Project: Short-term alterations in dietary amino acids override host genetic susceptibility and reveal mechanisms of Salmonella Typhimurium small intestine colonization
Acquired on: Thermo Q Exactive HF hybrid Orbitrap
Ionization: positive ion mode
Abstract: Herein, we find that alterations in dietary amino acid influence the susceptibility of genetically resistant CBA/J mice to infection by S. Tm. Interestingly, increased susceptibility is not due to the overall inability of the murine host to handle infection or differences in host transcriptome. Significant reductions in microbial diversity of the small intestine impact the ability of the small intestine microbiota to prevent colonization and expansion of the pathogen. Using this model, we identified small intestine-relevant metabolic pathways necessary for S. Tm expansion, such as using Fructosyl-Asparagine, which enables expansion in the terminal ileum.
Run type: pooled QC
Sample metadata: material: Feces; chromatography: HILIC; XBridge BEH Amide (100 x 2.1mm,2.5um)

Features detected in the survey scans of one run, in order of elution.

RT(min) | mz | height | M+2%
9.64 | 365.1819 | 4.8e5 | -
9.64 | 328.1614 | 4.5e5 | -
9.65 | 586.2891 | 3.0e6 | -
9.65 | 303.1775 | 1.0e6 | -
9.65 | 386.2145 | 8.9e5 | -
9.65 | 400.2302 | 4.5e5 | -
9.65 | 333.2131 | 3.5e6 | -
9.65 | 431.2361 | 5.1e5 | -
9.66 | 415.2423 | 5.2e5 | -
9.66 | 319.1249 | 7.9e5 | -
9.66 | 700.3258 | 6.6e5 | -
9.66 | 462.2556 | 5.5e5 | -
9.66 | 475.2511 | 4.3e5 | -
9.68 | 360.2239 | 8.5e5 | -
9.68 | 257.1244 | 1.8e6 | -
9.68 | 417.2455 | 5.0e5 | -
9.68 | 347.1924 | 4.8e5 | -
9.69 | 437.1336 | 6.4e5 | -
9.69 | 347.2037 | 4.7e5 | -
9.69 | 359.1925 | 4.7e5 | -
9.69 | 331.1975 | 1.6e6 | -
9.70 | 374.2397 | 4.2e5 | -
9.70 | 835.8916 | 9.7e5 | -
9.70 | 378.2478 | 9.3e5 | -
9.70 | 711.4022 | 4.6e5 | -
9.71 | 219.1340 | 1.3e6 | -
9.71 | 375.1985 | 1.0e6 | -
9.71 | 342.1395 | 2.3e6 | -
9.72 | 232.1405 | 2.9e6 | -
9.72 | 275.1713 | 1.5e6 | -
9.72 | 377.1302 | 4.9e5 | -
9.72 | 711.7366 | 4.5e5 | -
9.73 | 346.2084 | 1.4e6 | -
9.73 | 415.2242 | 5.5e5 | -
9.73 | 517.2729 | 5.2e5 | -
9.74 | 222.6558 | 1.5e6 | -
9.74 | 571.3147 | 4.4e5 | -
9.75 | 248.0877 | 2.3e6 | -
9.76 | 314.1709 | 6.5e5 | -
9.76 | 457.2040 | 4.3e5 | -
9.77 | 213.0982 | 2.5e6 | -
9.77 | 147.1128 | 3.3e6 | -
9.77 | 156.0768 | 1.8e6 | -
9.77 | 151.6256 | 1.1e6 | -
9.77 | 272.1716 | 9.4e5 | -
9.77 | 162.0761 | 7.6e5 | -
9.77 | 148.0605 | 6.2e5 | -
9.77 | 246.1561 | 4.3e5 | -
9.78 | 397.2557 | 8.2e5 | -
9.78 | 344.1814 | 6.8e5 | -
9.78 | 257.1789 | 4.9e5 | -
9.79 | 358.2083 | 3.4e6 | -
9.79 | 522.8136 | 1.5e6 | -
9.79 | 416.2251 | 1.3e6 | -
9.80 | 523.3152 | 9.3e5 | -
9.80 | 271.1036 | 5.7e5 | -
9.80 | 447.2560 | 4.7e5 | -
9.81 | 359.2116 | 5.6e5 | -
9.81 | 684.2554 | 1.6e6 | 9
9.81 | 448.2400 | 5.8e5 | -
9.82 | 399.1444 | 1.5e6 | -
9.82 | 474.2669 | 8.3e5 | -
9.83 | 286.1396 | 2.0e6 | -
9.83 | 359.2036 | 8.4e5 | -
9.83 | 184.0734 | 4.7e5 | -
9.84 | 456.7427 | 7.0e5 | -
9.84 | 319.1975 | 1.7e6 | -
9.84 | 285.1193 | 1.1e6 | -
9.84 | 422.2759 | 6.4e5 | -
9.85 | 347.1924 | 1.3e6 | -
9.85 | 487.3602 | 5.6e5 | -
9.85 | 755.3100 | 4.6e5 | -
9.86 | 479.7876 | 5.9e5 | -
9.86 | 249.1638 | 6.5e5 | -
9.87 | 338.1690 | 1.0e6 | -
9.88 | 333.1880 | 8.4e5 | -
9.88 | 472.1661 | 5.3e5 | -
9.90 | 303.1775 | 1.6e6 | -
9.90 | 388.2917 | 4.3e5 | -
9.91 | 314.1457 | 9.8e5 | -
9.91 | 74.0964 | 3.3e6 | -
9.91 | 270.1196 | 2.7e6 | -
9.91 | 386.1668 | 6.3e5 | -
9.91 | 388.2188 | 4.3e5 | -
9.91 | 337.2022 | 4.2e5 | -
9.92 | 337.1593 | 7.1e5 | -
9.92 | 434.2607 | 4.5e5 | -
9.93 | 319.1611 | 3.1e6 | -
9.93 | 433.7402 | 4.7e5 | -
9.94 | 332.1927 | 3.1e6 | -
9.94 | 338.1691 | 1.4e6 | -
9.94 | 517.2748 | 9.9e5 | -
9.94 | 663.3800 | 1.0e6 | -
9.95 | 319.1328 | 2.0e6 | -
9.96 | 535.2931 | 7.2e5 | -
9.96 | 258.1743 | 6.6e5 | -
9.96 | 365.1053 | 6.5e5 | -
9.96 | 376.1459 | 5.9e5 | -
9.96 | 300.1189 | 4.6e5 | -
9.97 | 343.1233 | 1.3e6 | -
9.97 | 361.1827 | 9.0e5 | -
9.97 | 405.2091 | 5.5e5 | -
9.98 | 385.1827 | 4.1e5 | -
9.98 | 607.2968 | 4.3e5 | -
9.98 | 333.1768 | 7.9e5 | -
9.99 | 265.1758 | 3.0e6 | -
9.99 | 243.1088 | 1.8e6 | -
9.99 | 285.1193 | 1.2e6 | -
9.99 | 337.1811 | 8.0e5 | -
9.99 | 346.2083 | 7.6e5 | -
9.99 | 156.0768 | 1.3e6 | -
9.99 | 910.4409 | 5.4e5 | -
9.99 | 376.2190 | 4.5e5 | -
10.00 | 337.1595 | 9.4e5 | -
10.01 | 335.1560 | 5.1e5 | -
10.01 | 519.1920 | 1.8e6 | -
10.01 | 205.1184 | 1.3e6 | -
10.01 | 405.1979 | 4.5e5 | -
10.02 | 338.1691 | 1.8e6 | -
10.02 | 339.1759 | 1.7e6 | -
10.03 | 305.1819 | 1.8e6 | -
10.03 | 84.2916 | 8.6e5 | -
10.03 | 563.7962 | 5.6e5 | -
10.03 | 267.1563 | 4.5e5 | -
10.03 | 591.3446 | 4.2e5 | -
10.04 | 536.2185 | 1.9e6 | 7
10.04 | 263.1431 | 4.8e5 | -
10.04 | 271.1036 | 1.4e6 | -
10.04 | 349.2079 | 4.8e5 | -
10.05 | 303.1774 | 1.4e6 | -
10.05 | 488.2574 | 8.9e5 | -
10.05 | 276.1747 | 6.9e5 | -
10.06 | 290.1650 | 4.7e5 | -
10.07 | 377.2029 | 7.0e5 | -
10.07 | 390.2093 | 5.2e5 | -
10.07 | 487.3351 | 4.3e5 | -
10.07 | 244.1713 | 5.1e5 | -
10.07 | 130.0975 | 4.8e5 | -
10.08 | 118.0862 | 9.0e5 | -
10.08 | 388.2916 | 2.1e6 | -
10.08 | 360.1988 | 1.8e6 | -
10.08 | 194.6497 | 8.2e5 | -
10.10 | 337.1606 | 7.8e5 | -
10.12 | 362.2032 | 6.8e5 | -
10.12 | 359.2286 | 4.8e5 | -
10.12 | 684.2554 | 2.7e6 | 7
10.13 | 543.2703 | 8.2e5 | -
10.14 | 360.1764 | 6.4e5 | -
10.14 | 347.1672 | 6.4e5 | -
10.15 | 401.0608 | 2.2e6 | -
10.16 | 376.2189 | 4.7e5 | -
10.17 | 838.4048 | 5.0e5 | -
10.18 | 319.1723 | 7.3e5 | -
10.18 | 404.2138 | 5.9e5 | -
10.18 | 539.3300 | 1.4e6 | -
10.20 | 389.2141 | 1.2e6 | -
10.20 | 309.1758 | 5.1e5 | -
10.20 | 494.7332 | 4.9e5 | -
10.21 | 84.0812 | 5.1e5 | -
10.21 | 438.7245 | 4.7e5 | -
10.22 | 320.1814 | 4.3e5 | -
10.22 | 534.2882 | 4.2e5 | -
10.22 | 595.8261 | 5.9e5 | -
10.22 | 497.7689 | 4.3e5 | -
10.22 | 291.1550 | 1.9e6 | -
10.23 | 273.1444 | 8.1e5 | -
10.23 | 310.1632 | 5.8e5 | -
10.23 | 77.2899 | 5.5e5 | -
10.23 | 617.3238 | 4.9e5 | -
10.23 | 393.7213 | 4.2e5 | -
10.23 | 332.1926 | 1.9e6 | -
10.23 | 595.3245 | 1.0e6 | -
10.25 | 331.1474 | 7.4e5 | -
10.26 | 604.3048 | 5.3e5 | -
10.26 | 74.0964 | 3.1e6 | -
10.26 | 311.1694 | 9.3e5 | -
10.26 | 383.2398 | 6.2e5 | -
10.27 | 310.1633 | 4.9e5 | -
10.27 | 411.2460 | 7.1e5 | -
10.28 | 279.6771 | 1.1e6 | -
10.29 | 156.0769 | 6.7e5 | -
10.29 | 241.0311 | 5.1e5 | -
10.29 | 309.1557 | 4.9e5 | -
10.29 | 391.1934 | 4.2e5 | -
10.29 | 376.2189 | 6.6e5 | -
10.30 | 572.2422 | 1.2e6 | -
10.30 | 447.2197 | 5.2e5 | -
10.30 | 309.1572 | 4.3e5 | -
10.30 | 418.2043 | 4.2e5 | -
10.31 | 308.1815 | 9.3e5 | -
10.31 | 390.1982 | 6.7e5 | 6
10.31 | 319.1611 | 1.9e6 | -
10.31 | 291.1662 | 1.5e6 | -
10.32 | 335.1923 | 9.2e5 | -
10.32 | 363.1872 | 1.2e6 | -
10.33 | 475.2259 | 6.5e5 | -
10.33 | 846.3081 | 5.6e5 | 13
10.33 | 298.1874 | 6.1e5 | -
10.34 | 110.0086 | 2.7e6 | -
10.34 | 318.1771 | 6.9e5 | -
